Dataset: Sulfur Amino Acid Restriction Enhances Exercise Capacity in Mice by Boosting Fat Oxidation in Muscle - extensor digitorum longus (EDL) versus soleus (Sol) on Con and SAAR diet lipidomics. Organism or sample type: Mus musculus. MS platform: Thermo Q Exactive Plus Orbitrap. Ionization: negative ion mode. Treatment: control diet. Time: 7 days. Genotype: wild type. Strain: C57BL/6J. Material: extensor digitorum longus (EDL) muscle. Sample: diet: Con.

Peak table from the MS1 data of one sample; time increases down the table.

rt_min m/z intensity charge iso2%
11.09 537.489 1.9e5 1 -
11.09 791.451 1.8e5 1 35
11.09 827.428 1.6e5 - -
11.09 493.346 1.5e5 1 -
11.09 458.372 1.4e5 - -
11.09 854.448 1.2e5 - -
11.09 829.426 1.2e5 - -
11.09 309.280 1.2e5 - -
11.09 327.290 9.4e4 - -
11.12 626.272 4.8e5 - -
11.12 899.583 2.3e5 - -
11.12 838.524 1.4e5 - -
11.12 830.556 1.2e5 - -
11.14 345.282 7.5e5 1 -
11.14 385.186 1.9e5 - -
11.14 395.353 1.7e5 1 -
11.14 981.861 1.4e5 1 -
11.14 347.258 1.1e5 - -
11.14 609.511 1.1e5 1 -
11.14 527.258 8.7e4 - -
11.14 399.215 8.5e4 - -
11.17 466.369 6.7e5 1 6
11.17 874.580 2.8e5 1 -
11.17 567.518 2.4e5 1 -
11.17 344.286 2.0e5 - -
11.17 563.505 1.8e5 1 -
11.17 445.256 1.6e5 1 -
11.17 399.252 1.5e5 - -
11.17 511.274 1.4e5 - -
11.17 529.365 1.2e5 - -
11.17 617.382 1.2e5 - -
11.17 554.386 1.1e5 1 -
11.17 922.582 1.0e5 1 -
11.17 733.298 1.0e5 - -
11.17 818.535 9.0e4 1 -
11.19 794.498 8.6e5 1 -
11.19 255.822 2.1e5 - -
11.19 355.265 1.2e5 - -
11.19 416.022 1.2e5 - -
11.19 615.443 1.2e5 1 -
11.21 255.100 1.3e5 - -
11.24 281.396 1.4e5 - -
11.24 455.354 1.2e5 1 -
11.24 463.012 1.0e5 - -
11.24 219.845 9.5e4 - -
11.24 436.299 9.5e4 - -
11.24 387.026 8.8e4 - -
11.26 463.416 2.4e5 1 -
11.26 310.275 1.6e5 - -
11.26 605.406 1.5e5 1 -
11.28 418.297 2.7e5 1 -
11.28 468.089 2.6e5 1 68
11.28 796.508 1.2e5 - -
11.28 983.567 9.6e4 1 -
11.31 495.442 7.3e5 1 -
11.31 776.487 9.0e4 1 -
11.33 528.427 2.2e5 1 -
11.35 331.265 7.7e5 1 -
11.35 501.409 2.5e5 1 36
11.38 865.503 6.0e5 1 -
11.38 535.473 4.2e5 1 -
11.38 817.504 3.7e5 1 16
11.38 769.503 1.1e5 1 -
11.38 841.504 9.2e4 1 -
11.40 626.272 4.1e5 1 -
11.40 323.296 3.5e5 1 -
11.40 389.270 2.5e5 1 -
11.40 269.104 2.1e5 - -
11.40 598.469 1.1e5 1 -
11.42 355.286 4.4e5 1 -
11.42 481.463 1.4e5 1 -
11.45 655.422 3.4e5 1 -
11.45 969.861 3.0e5 1 22
11.45 433.255 2.2e5 - -
11.45 539.504 2.2e5 1 -
11.45 561.487 9.9e4 - -
11.45 607.422 9.3e4 - -
11.45 515.258 8.6e4 - -
11.47 821.518 1.9e5 - -
11.47 593.516 1.6e5 - -
11.47 312.299 1.5e5 - -
11.47 975.546 1.5e5 1 -
11.47 961.569 9.8e4 1 -
11.47 465.009 9.3e4 - -
11.47 327.207 9.0e4 - -
11.47 255.103 8.4e4 - -
11.52 466.073 2.8e5 1 74
11.54 307.265 5.5e5 1 -
11.54 931.594 1.4e5 1 -
11.54 403.264 1.4e5 1 -
11.57 369.301 4.8e5 1 -
11.57 509.458 2.1e5 1 -
11.57 319.264 1.5e5 - -
11.57 343.264 1.1e5 - -
11.59 867.515 1.0e5 - -
11.61 479.447 6.2e5 1 -
11.61 778.503 5.1e5 1 -
11.61 579.133 9.6e4 1 75
11.61 406.278 8.6e4 - -
11.64 623.526 2.1e5 1 -
11.64 409.369 1.6e5 1 -
11.66 806.533 3.4e5 1 -
11.66 565.521 1.7e5 1 -
11.66 523.401 8.9e4 - -
11.68 337.312 2.1e5 1 -
11.68 802.504 9.0e4 1 -
11.71 345.280 7.6e5 1 -
11.71 872.567 3.3e5 1 -
11.71 734.311 2.8e5 1 -
11.71 693.472 1.6e5 1 -
11.73 876.598 2.3e5 1 -
11.76 878.499 2.4e5 1 -
11.78 743.488 1.2e5 1 -
11.78 789.494 8.4e4 1 -
11.80 654.303 6.9e5 1 -
11.80 830.497 1.4e5 1 -
11.80 818.499 1.4e5 - -
11.80 780.515 9.1e4 1 -
11.80 704.021 8.4e4 - -
11.83 896.567 6.2e5 1 -
11.83 915.548 3.1e5 1 19
11.87 819.519 5.9e5 1 -
11.87 518.243 4.5e5 1 15
11.90 771.519 3.5e5 1 -
11.90 924.597 3.4e5 - -
11.90 383.317 2.7e5 - -
11.90 439.215 2.3e5 - -
11.90 775.563 8.7e4 - -
11.90 377.086 8.5e4 - -
11.92 719.488 4.6e5 1 -
11.92 416.317 4.2e5 1 -
11.92 385.169 2.9e5 1 17
11.92 857.518 2.9e5 1 -
11.92 760.515 1.6e5 - -
11.94 739.519 7.9e5 1 -
11.94 880.514 7.2e5 - -
11.94 423.225 3.0e5 - -
11.94 421.299 2.7e5 - -
11.94 368.242 2.5e5 - -
11.94 467.104 2.2e5 1 -
11.94 833.519 1.8e5 - -
11.94 463.379 1.6e5 - -
11.94 407.314 1.6e5 - -
11.94 523.473 1.5e5 - -
11.97 402.301 8.0e5 - -
11.97 734.310 4.4e5 - -
11.97 513.343 4.3e5 - -
11.97 592.262 2.8e5 - -
11.97 323.295 2.3e5 - -
11.99 294.179 3.9e5 - -
11.99 958.560 3.4e5 - -
11.99 814.502 2.9e5 - -
11.99 991.578 2.5e5 1 -
11.99 231.087 1.2e5 - -
12.01 473.282 7.7e5 1 -
12.01 482.364 7.3e5 1 -
12.01 512.244 6.3e5 - -
12.01 493.463 5.1e5 1 -
12.01 685.396 5.1e5 1 -
12.01 457.144 5.0e5 - -
12.01 283.723 4.6e5 - -
12.01 750.306 3.1e5 - -
12.01 609.546 1.8e5 - -
12.01 402.338 1.7e5 - -
12.01 219.855 1.5e5 - -
12.01 223.886 1.5e5 - -
12.04 455.146 8.8e5 - -
12.04 460.145 7.4e5 - -
12.04 741.664 7.0e5 - -
12.04 353.200 6.6e5 - -
12.04 388.272 6.2e5 - -
12.04 997.764 5.2e5 1 -
12.04 613.539 5.2e5 - -
12.04 581.514 5.1e5 - -
12.04 828.518 4.3e5 - -
12.04 282.811 4.1e5 - -
12.04 309.102 4.0e5 - -
12.04 605.492 3.8e5 - -
12.04 381.230 3.4e5 - -
12.04 567.097 3.4e5 - -
12.04 739.407 1.9e5 - -
12.04 579.499 1.9e5 - -
12.04 257.140 1.4e5 - -
12.06 844.513 6.1e5 - -
12.06 221.889 6.1e5 - -
12.06 220.147 5.7e5 - -
12.06 279.163 5.3e5 - -
12.06 282.807 5.2e5 - -
12.06 321.210 5.1e5 - -
12.06 341.109 4.6e5 - -
12.06 349.273 4.5e5 - -
12.06 397.226 4.5e5 - -
12.06 567.966 4.3e5 - -
12.06 563.504 3.9e5 - -
12.06 250.054 3.8e5 - -
12.06 242.176 3.7e5 - -
12.06 931.593 3.3e5 1 -
12.06 659.453 3.1e5 - -
12.06 967.881 1.7e5 - -
12.06 687.494 1.6e5 - -
12.06 700.601 1.1e5 - -
12.06 201.077 8.6e4 - -
12.08 463.146 6.1e5 - -
12.08 219.892 5.7e5 - -
12.08 381.241 5.0e5 - -
12.08 379.252 4.2e5 - -
12.08 595.530 3.5e5 - -
12.08 621.547 2.9e5 - -
12.08 513.247 2.7e5 - -
12.08 509.494 2.7e5 - -
12.08 221.852 2.6e5 - -
12.08 441.252 2.4e5 - -
12.08 579.535 1.5e5 - -
12.08 227.093 1.0e5 - -
12.11 965.759 3.0e5 1 -
12.11 245.103 2.9e5 - -
12.11 395.244 2.7e5 - -
12.11 565.520 2.6e5 - -
12.11 462.148 2.6e5 - -
12.11 732.294 2.4e5 - -
12.13 263.950 3.2e5 - -
12.13 368.241 2.9e5 - -
12.13 346.283 2.7e5 - -
12.13 442.110 2.2e5 - -
12.13 339.270 2.1e5 - -
12.13 939.848 2.0e5 - -
12.13 211.134 1.7e5 - -
12.15 341.223 5.5e5 - -
12.15 655.421 3.2e5 1 -
12.15 423.225 3.1e5 - -
12.15 477.431 3.1e5 - -
12.15 463.346 2.7e5 - -
12.15 539.504 2.0e5 - -
12.15 243.124 1.3e5 - -
12.17 806.498 5.5e5 1 -
12.17 273.135 5.5e5 - -
12.17 451.343 3.8e5 1 -
12.17 813.597 2.9e5 1 -
12.17 919.882 2.4e5 1 -
12.17 423.384 2.2e5 - -
12.17 958.561 1.9e5 - -
12.17 639.262 1.2e5 - -
12.17 241.108 1.2e5 - -
12.17 560.447 1.1e5 1 -
12.17 647.476 1.0e5 - -
12.20 671.587 8.2e5 1 31
12.20 734.310 4.0e5 1 -
12.20 615.443 2.2e5 - -
12.20 872.567 1.6e5 - -
12.20 582.416 1.2e5 - -
12.20 575.505 1.0e5 - -
12.20 314.221 1.0e5 - -
12.22 883.534 8.8e5 1 -
12.22 494.401 6.0e5 1 -
12.22 907.534 2.3e5 1 -
12.22 666.472 1.9e5 1 -
12.22 255.822 1.5e5 - -
12.22 621.372 1.4e5 - -
12.22 595.567 1.2e5 - -
12.22 924.598 1.0e5 1 -
12.22 201.802 1.0e5 - -
12.22 557.397 9.7e4 - -
12.22 526.253 8.7e4 - -
12.24 597.564 4.2e5 1 -
12.24 295.264 3.2e5 1 -
12.24 793.503 3.0e5 1 -
12.24 987.620 2.1e5 1 -
12.24 750.306 1.9e5 - -
12.24 596.568 1.2e5 - -
12.24 383.296 9.7e4 - -
12.24 484.343 8.9e4 - -
12.24 288.996 8.6e4 - -
12.27 858.530 1.8e5 - -
12.27 859.535 1.8e5 - -
12.27 436.206 1.7e5 - -
12.27 393.299 1.6e5 - -
12.27 769.503 1.4e5 1 -
12.27 784.514 1.3e5 1 -
12.27 894.530 1.1e5 1 -
12.27 900.597 8.5e4 - -
12.29 790.504 8.5e5 1 15
12.29 795.593 2.4e5 1 -
12.29 951.525 2.2e5 1 44
12.29 701.585 1.3e5 1 -
12.29 940.854 1.0e5 - -
12.32 537.489 8.1e5 1 -
12.32 732.295 4.5e5 1 -
12.32 904.571 2.1e5 1 22
12.32 375.289 1.8e5 - -
12.32 369.211 1.5e5 - -
12.32 600.485 1.3e5 - -
12.32 298.157 1.1e5 - -
12.32 374.294 1.0e5 - -
12.32 967.757 9.8e4 - -
12.32 921.736 9.0e4 - -
12.34 804.519 7.9e5 1 -
12.34 372.317 5.7e5 - -
12.34 816.564 4.1e5 1 -
12.34 413.218 2.4e5 1 -
12.34 427.246 1.6e5 - -
12.34 349.269 1.6e5 - -
12.34 454.265 1.5e5 1 -
12.34 496.312 1.4e5 - -
12.34 387.309 1.3e5 - -
12.34 419.296 1.2e5 - -
12.34 359.296 1.2e5 - -
12.34 446.328 1.1e5 - -
12.34 429.242 1.0e5 - -
12.34 809.518 9.6e4 - -
12.36 570.474 3.9e5 1 -
12.36 543.455 3.2e5 1 24
12.36 257.819 1.4e5 - -
12.36 271.119 9.5e4 - -
12.39 577.521 3.9e5 1 -
12.39 773.535 2.6e5 1 -
12.39 337.236 1.7e5 - -
12.39 640.517 1.7e5 - -
12.39 778.503 9.8e4 - -
12.41 832.513 5.3e5 1 -
12.41 484.306 3.5e5 1 -
12.41 810.529 3.2e5 1 -
12.41 478.253 1.1e5 - -
12.43 446.364 6.2e5 1 -
12.43 896.567 3.7e5 1 23
12.43 383.317 3.0e5 1 -
12.43 464.294 1.1e5 - -
12.43 523.510 9.7e4 - -
12.46 882.529 6.6e5 - -
12.46 422.320 2.3e5 1 32
12.46 808.511 9.1e4 - -
12.48 816.519 5.1e5 1 22
12.48 795.519 2.8e5 1 32
12.48 417.301 2.5e5 1 -
12.48 605.377 1.8e5 1 -
12.48 521.374 9.1e4 - -
12.50 835.535 4.7e5 - -
12.50 771.519 2.9e5 1 -
12.50 930.586 2.9e5 1 25
12.50 655.422 2.9e5 1 -
12.50 940.548 2.1e5 1 77
12.50 997.582 1.9e5 1 41
12.50 798.530 1.7e5 - -
12.50 709.433 1.7e5 1 -
12.50 824.528 9.4e4 - -
12.53 830.535 3.9e5 1 -
12.53 806.536 2.7e5 1 -
12.53 738.486 2.5e5 1 33
12.53 780.595 1.4e5 - -
12.53 430.332 9.7e4 - -
12.55 844.533 4.2e5 1 -
12.55 575.236 1.3e5 1 -
12.55 926.535 9.4e4 - -
12.57 721.648 3.5e5 1 -
12.57 365.343 3.5e5 1 -
12.57 724.622 3.3e5 1 -
12.57 551.505 2.2e5 1 -
12.57 697.603 2.2e5 - -
12.57 635.563 1.5e5 - -
12.57 364.322 1.3e5 - -
12.57 688.491 1.3e5 1 -
12.57 414.302 1.1e5 - -
12.60 747.567 7.4e5 1 12
12.60 434.309 5.9e5 1 -
12.60 411.348 2.7e5 1 -
12.60 794.498 1.1e5 - -
12.60 822.609 9.8e4 - -
12.60 397.312 9.0e4 - -
12.62 846.530 8.8e5 1 -
12.62 778.580 5.7e5 1 -
12.62 734.311 5.1e5 1 -
12.62 379.283 3.6e5 1 -
12.62 375.291 1.5e5 - -
12.64 975.621 6.1e5 1 17
12.64 521.494 5.2e5 1 -
12.64 978.595 4.7e5 1 26
12.64 675.268 1.1e5 - -
12.64 658.277 1.1e5 - -
12.64 737.285 9.9e4 - -
12.64 648.249 8.9e4 - -
12.64 710.267 8.7e4 - -
12.67 750.305 2.1e5 1 -
12.67 665.573 1.7e5 1 -
12.67 821.607 1.6e5 - -
12.67 727.602 1.1e5 1 -
12.67 584.490 9.0e4 - -
12.67 433.311 8.7e4 - -
12.69 397.332 6.4e5 1 -
12.69 774.507 4.4e5 1 18
12.69 842.581 2.0e5 - -
12.69 607.568 1.9e5 1 -
12.69 888.577 1.5e5 - -
12.69 966.563 1.1e5 - -
12.69 896.544 9.8e4 1 -
12.69 670.563 8.4e4 - -
12.71 504.349 5.8e5 1 -
12.71 782.476 1.3e5 1 -
12.71 760.518 1.2e5 - -
12.71 806.609 1.1e5 1 -
12.71 805.478 9.2e4 - -
12.74 829.521 3.3e5 - -
